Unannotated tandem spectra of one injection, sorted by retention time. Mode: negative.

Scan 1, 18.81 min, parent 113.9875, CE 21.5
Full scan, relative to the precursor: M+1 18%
strong (>30%): 68.994 69.998
medium (5-30%): 70.953 97.930 113.987
weak (<5%): 59.049 70.956

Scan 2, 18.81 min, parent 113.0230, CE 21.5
strong (>30%): 68.994

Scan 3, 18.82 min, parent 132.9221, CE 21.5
strong (>30%): 115.919
medium (5-30%): 132.922
weak (<5%): 100.932 116.919

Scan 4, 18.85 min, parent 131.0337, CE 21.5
strong (>30%): 87.044 99.924 113.925 131.034
medium (5-30%): 85.064 86.889

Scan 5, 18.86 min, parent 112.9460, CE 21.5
strong (>30%): 68.994

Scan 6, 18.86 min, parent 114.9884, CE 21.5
strong (>30%): 68.994 99.924
medium (5-30%): 97.930 114.988
weak (<5%): 77.029

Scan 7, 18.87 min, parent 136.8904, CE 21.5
strong (>30%): 136.890
medium (5-30%): 93.033 93.044
weak (<5%): 70.885 82.954

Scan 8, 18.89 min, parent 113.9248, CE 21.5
strong (>30%): 68.994 69.998 113.925
medium (5-30%): 97.930
weak (<5%): 59.049 86.071 88.076

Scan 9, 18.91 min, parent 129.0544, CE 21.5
strong (>30%): 67.992 69.010 85.028 99.924 129.054

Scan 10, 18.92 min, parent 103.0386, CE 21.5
strong (>30%): 57.033 103.038
medium (5-30%): 59.049 100.924

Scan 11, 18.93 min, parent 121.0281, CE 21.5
strong (>30%): 121.028
medium (5-30%): 70.911 70.916
weak (<5%): 55.974 62.995 94.028 118.136 119.114

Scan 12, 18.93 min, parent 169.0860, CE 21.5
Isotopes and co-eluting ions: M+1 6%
strong (>30%): 125.096
medium (5-30%): 71.049 126.100 141.981 169.086

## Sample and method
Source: Solanum lycopersicum
Acquired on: Thermo Q Exactive Plus Orbitrap
Run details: strain: Moneymaker; material: roots; method: C30 reversed phase, negative mode; treatment: control (no waterlogging); extract: isopropanol/chloroform/methanol lipid extraction; chromatography: Reversed phase; Thermo Accucore C30 (150 x 2.1mm,2.6um)
Study: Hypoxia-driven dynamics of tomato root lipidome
